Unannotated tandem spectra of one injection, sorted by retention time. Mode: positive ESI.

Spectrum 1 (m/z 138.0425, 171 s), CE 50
(50.9072 0.38)
(55.9343 0.68)
(95.0433 0.74)
(111.0381 1.00)
(120.0390 0.80)

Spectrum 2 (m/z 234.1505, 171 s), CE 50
(84.9029 0.38)
(85.0333 0.36)
(86.0967 1.00)
(156.9939 0.31)
(173.7949 0.32)
(234.1521 0.41)

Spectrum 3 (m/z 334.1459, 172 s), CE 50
(58.0651 0.43)
(91.0542 0.84)
(92.0575 1.00)
(138.1240 0.41)
(192.0865 0.49)
(303.3616 0.40)
(317.8645 0.42)

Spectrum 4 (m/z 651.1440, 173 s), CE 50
(467.0961 0.07)
(468.1026 0.10)
(481.1081 0.12)
(482.1182 0.34)
(483.1264 0.49)
(496.1353 0.10)
(497.1413 0.49)
(498.1494 0.48)
(541.1311 0.25)
(542.1396 0.34)
(555.1479 0.10)
(556.1530 0.14)
(557.1631 0.49)
(592.1314 0.17)
(600.1507 0.08)
(615.1679 1.00)
(616.1741 0.16)
(651.1442 0.19)

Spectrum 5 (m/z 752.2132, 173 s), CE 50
(83.9342 0.17)
(263.2696 0.16)
(274.9692 0.19)
(340.3647 0.16)
(497.1431 0.67)
(498.1513 0.85)
(557.1606 0.99)
(616.1735 1.00)

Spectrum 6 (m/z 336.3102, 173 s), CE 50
(57.3317 0.91)
(62.7950 0.91)
(74.3094 0.87)
(91.5143 0.86)
(212.2828 1.00)
(322.0148 0.98)

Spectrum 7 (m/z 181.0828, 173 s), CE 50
(50.0372 0.98)
(94.9973 1.00)
(115.9079 0.85)
(128.8546 0.95)

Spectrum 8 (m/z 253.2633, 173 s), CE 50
(77.6981 0.17)
(86.9641 0.21)
(92.9052 0.19)
(228.4223 0.22)
(253.2634 1.00)

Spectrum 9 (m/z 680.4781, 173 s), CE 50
(165.3816 1.00)
(173.4588 0.99)
(635.8945 0.95)

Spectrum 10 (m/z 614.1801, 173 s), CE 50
(465.1041 0.04)
(466.1101 0.04)
(480.1205 0.09)
(481.1317 0.17)
(494.1379 0.04)
(495.1460 0.46)
(496.1542 0.83)
(555.1670 0.80)
(614.1798 1.00)

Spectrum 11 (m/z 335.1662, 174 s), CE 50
(60.7314 0.98)
(73.5774 0.92)
(116.8133 0.91)
(165.9218 0.84)
(184.2402 1.00)
(184.2610 0.87)
(194.0719 0.95)
(228.4321 0.97)

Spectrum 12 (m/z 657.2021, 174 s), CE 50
(94.4513 0.98)
(146.7037 0.85)
(163.2318 0.93)
(228.4379 1.00)
(260.8275 0.93)
(621.5342 0.93)

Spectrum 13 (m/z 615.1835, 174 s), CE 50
(99.9571 0.06)
(143.9277 0.06)
(467.1096 0.09)
(481.1271 0.12)
(482.1351 0.15)
(495.1493 0.09)
(496.1516 0.67)
(497.1558 0.81)
(498.1519 0.22)
(556.1696 0.88)
(557.1606 0.22)
(615.1812 1.00)

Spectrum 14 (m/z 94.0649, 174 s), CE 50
(56.4534 0.08)
(60.3270 0.09)
(84.7085 0.08)
(86.3939 0.10)
(86.9962 0.10)
(94.0649 1.00)

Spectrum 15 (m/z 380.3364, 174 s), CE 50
(109.5467 0.87)
(183.7562 1.00)
(227.0706 0.78)
(375.2713 0.79)

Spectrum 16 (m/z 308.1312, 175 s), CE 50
(58.4562 0.78)
(76.1549 1.00)
(159.8636 0.87)
(166.0059 0.83)
(168.2882 0.86)
(290.9569 0.99)
(300.4405 0.80)

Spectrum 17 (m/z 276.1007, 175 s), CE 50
(60.0807 0.43)
(85.0287 1.00)
(87.0291 0.31)
(234.1848 0.38)
(249.9543 0.36)

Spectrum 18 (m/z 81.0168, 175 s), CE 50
(47.2767 0.14)
(47.4332 0.11)
(50.3110 0.13)
(63.0066 0.17)
(65.9938 0.19)
(81.0169 1.00)

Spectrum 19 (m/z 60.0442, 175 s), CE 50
(43.0178 0.37)
(60.0443 1.00)

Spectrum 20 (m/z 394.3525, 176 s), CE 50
(76.9991 0.35)
(210.9430 0.35)
(249.1258 0.35)
(267.8459 0.41)
(394.3485 1.00)

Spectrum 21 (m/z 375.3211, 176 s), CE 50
(66.9052 0.87)
(73.0904 0.96)
(79.9163 1.00)
(94.0083 0.91)
(134.1463 0.92)
(214.2068 0.92)

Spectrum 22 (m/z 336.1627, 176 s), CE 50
(50.8563 0.92)
(73.0994 0.97)
(182.3233 1.00)
(291.8180 0.99)

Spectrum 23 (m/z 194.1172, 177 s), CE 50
(58.0649 0.42)
(107.0488 0.26)
(135.0444 1.00)
(191.9764 0.23)
(194.1180 0.64)

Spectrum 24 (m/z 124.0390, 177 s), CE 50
(67.9189 0.06)
(124.0392 1.00)

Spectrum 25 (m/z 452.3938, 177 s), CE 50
(77.0964 0.40)
(89.0599 1.00)
(96.6359 0.47)
(97.6920 0.39)
(105.4982 0.39)
(143.0147 0.46)
(186.3678 0.37)
(234.6407 0.48)

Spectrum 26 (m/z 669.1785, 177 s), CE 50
(72.9851 0.38)
(300.3451 0.41)
(557.1617 0.64)
(616.1753 1.00)

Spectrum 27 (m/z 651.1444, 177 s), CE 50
(467.0957 0.08)
(468.1063 0.11)
(481.1129 0.15)
(482.1181 0.35)
(483.1252 0.57)
(496.1353 0.14)
(497.1415 0.59)
(498.1489 0.48)
(541.1311 0.23)
(542.1394 0.31)
(555.1533 0.09)
(556.1530 0.14)
(557.1623 0.56)
(592.1305 0.19)
(600.1431 0.07)
(615.1685 1.00)
(616.1738 0.15)
(651.1464 0.24)

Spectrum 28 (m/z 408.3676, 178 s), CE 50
(61.6063 0.85)
(61.6806 0.82)
(65.1058 0.85)
(107.8657 0.85)
(335.9141 1.00)

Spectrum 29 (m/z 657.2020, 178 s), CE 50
(95.2158 0.87)
(114.4007 1.00)
(389.8844 0.98)
(398.5064 0.95)

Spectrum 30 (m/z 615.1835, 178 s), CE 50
(467.1161 0.07)
(482.1326 0.13)
(483.1269 0.07)
(495.1407 0.05)
(496.1506 0.57)
(497.1543 0.63)
(498.1508 0.13)
(555.1634 0.08)
(556.1686 0.62)
(557.1666 0.14)
(615.1819 1.00)

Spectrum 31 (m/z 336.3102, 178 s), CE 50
(51.6985 0.91)
(52.8632 0.88)
(53.1806 0.82)
(55.5197 0.87)
(67.6650 0.88)
(92.4984 0.87)
(134.5085 1.00)
(148.5967 0.91)

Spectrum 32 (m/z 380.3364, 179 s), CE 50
(68.5776 0.91)
(94.7689 0.92)
(94.8222 0.92)
(156.7655 1.00)
(231.4714 0.96)

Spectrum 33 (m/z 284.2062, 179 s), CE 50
(71.4259 1.00)
(97.8320 0.92)

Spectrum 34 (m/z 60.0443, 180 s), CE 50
(43.0178 0.36)
(60.0443 1.00)

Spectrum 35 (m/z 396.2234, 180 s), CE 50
(52.5761 0.22)
(60.7079 0.20)
(73.6469 0.29)
(86.8423 0.21)
(110.0717 1.00)
(130.4624 0.26)
(147.9741 0.20)
(166.6634 0.28)

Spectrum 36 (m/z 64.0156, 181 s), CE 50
(40.6276 0.89)
(55.9377 1.00)

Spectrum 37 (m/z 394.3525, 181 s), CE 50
(85.9258 0.69)
(134.0964 1.00)
(314.3532 0.87)

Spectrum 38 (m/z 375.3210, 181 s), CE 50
(67.7870 0.83)
(79.2702 0.84)
(127.9938 1.00)
(169.8857 0.89)
(170.0901 0.82)

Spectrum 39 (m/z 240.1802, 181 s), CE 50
(50.4380 1.00)
(57.3420 0.92)

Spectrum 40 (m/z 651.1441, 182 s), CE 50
(467.0992 0.06)
(468.1042 0.14)
(481.1108 0.15)
(482.1182 0.36)
(483.1256 0.49)
(496.1335 0.12)
(497.1407 0.54)
(498.1486 0.49)
(541.1310 0.29)
(542.1414 0.31)
(555.1470 0.12)
(556.1578 0.17)
(557.1641 0.48)
(592.1335 0.19)
(600.1475 0.12)
(615.1677 1.00)
(616.1721 0.20)
(651.1417 0.31)

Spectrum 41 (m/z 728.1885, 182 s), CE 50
(135.8249 0.29)
(276.9655 0.31)
(413.8428 0.34)
(521.1392 1.00)
(594.1645 0.57)
(638.1675 0.37)
(656.1794 0.42)

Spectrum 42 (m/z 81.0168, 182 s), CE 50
(45.9051 0.15)
(58.9468 0.13)
(65.9935 0.21)
(81.0169 1.00)

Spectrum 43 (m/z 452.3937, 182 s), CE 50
(50.0408 0.65)
(61.3413 0.57)
(89.0597 1.00)
(118.2328 0.63)

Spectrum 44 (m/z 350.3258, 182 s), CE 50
(69.4716 0.96)
(75.6575 1.00)
(92.6707 0.97)
(94.4342 0.98)

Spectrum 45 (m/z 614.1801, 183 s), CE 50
(89.0597 0.04)
(466.1064 0.05)
(479.1108 0.04)
(480.1256 0.06)
(481.1308 0.19)
(494.1371 0.04)
(495.1466 0.52)
(495.2345 0.05)
(496.1542 0.83)
(555.1687 0.80)
(614.1806 1.00)

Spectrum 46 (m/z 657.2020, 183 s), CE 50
(142.0276 0.90)
(145.0290 0.89)
(211.8779 0.87)
(233.4234 0.88)
(401.6102 1.00)

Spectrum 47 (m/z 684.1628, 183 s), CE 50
(153.8229 0.43)
(181.0664 0.45)
(309.8230 0.43)
(339.9969 0.44)
(355.0677 0.48)
(498.1428 0.46)
(521.1415 0.78)
(589.4598 0.47)
(594.1702 1.00)

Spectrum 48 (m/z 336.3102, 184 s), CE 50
(64.4933 0.82)
(88.2291 0.70)
(94.3065 0.74)
(129.4928 0.72)
(189.9255 1.00)
(200.5291 0.94)

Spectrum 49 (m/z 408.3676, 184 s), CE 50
(57.0187 0.87)
(59.1564 0.89)
(63.2529 1.00)
(66.6333 0.95)
(70.4668 0.94)
(104.0009 0.96)

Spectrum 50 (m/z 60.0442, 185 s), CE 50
(43.0178 0.36)
(60.0443 1.00)

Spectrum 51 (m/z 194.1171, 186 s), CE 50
(44.6451 0.19)
(58.0649 0.47)
(93.2773 0.20)
(135.0441 1.00)
(194.1168 0.53)

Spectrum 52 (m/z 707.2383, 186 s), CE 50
(80.0397 0.67)
(94.8708 0.78)
(291.8338 0.75)
(522.4868 0.79)
(617.1754 1.00)

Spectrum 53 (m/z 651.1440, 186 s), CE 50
(467.0945 0.13)
(468.1039 0.12)
(481.1138 0.15)
(482.1179 0.42)
(483.1271 0.56)
(496.1377 0.08)
(497.1421 0.61)
(498.1517 0.56)
(541.1332 0.29)
(542.1395 0.38)
(555.1490 0.10)
(556.1554 0.14)
(557.1638 0.64)
(592.1306 0.16)
(600.1469 0.10)
(615.1675 1.00)
(616.1779 0.20)
(651.1484 0.28)

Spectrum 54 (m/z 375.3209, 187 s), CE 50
(67.9431 0.84)
(98.9393 1.00)
(310.0731 0.90)
(370.6566 1.00)

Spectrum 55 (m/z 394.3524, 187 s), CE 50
(89.0601 0.70)
(134.0964 1.00)
(181.8445 0.57)
(230.1208 0.68)
(259.3094 0.66)
(270.8190 0.61)

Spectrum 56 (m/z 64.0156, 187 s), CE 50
(51.2265 1.00)

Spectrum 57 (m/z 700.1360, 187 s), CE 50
(78.9344 0.79)
(107.8935 0.78)
(156.8098 0.79)
(318.0439 0.98)
(610.1500 1.00)
(625.4075 0.80)

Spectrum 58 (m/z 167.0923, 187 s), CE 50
(64.8681 1.00)

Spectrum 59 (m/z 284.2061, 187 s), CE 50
(84.8052 0.60)
(161.1213 0.61)
(228.4310 1.00)

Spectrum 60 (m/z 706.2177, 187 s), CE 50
(81.9526 0.52)
(94.8842 0.57)
(141.8440 0.57)
(195.2379 0.52)
(444.1947 0.53)
(497.5850 0.51)
(557.1648 1.00)
(616.1744 0.99)

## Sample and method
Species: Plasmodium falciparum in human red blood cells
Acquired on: Thermo Orbitrap Exploris 240
Run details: health: infected; material: red blood cells; treatment: vehicle (DMSO); strain: PfD7-GFP; time: 8 h; chromatography: HILIC; Atlantis Premier BEH Z-HILIC (100 x 2.1mm, 1.7um)
Dataset: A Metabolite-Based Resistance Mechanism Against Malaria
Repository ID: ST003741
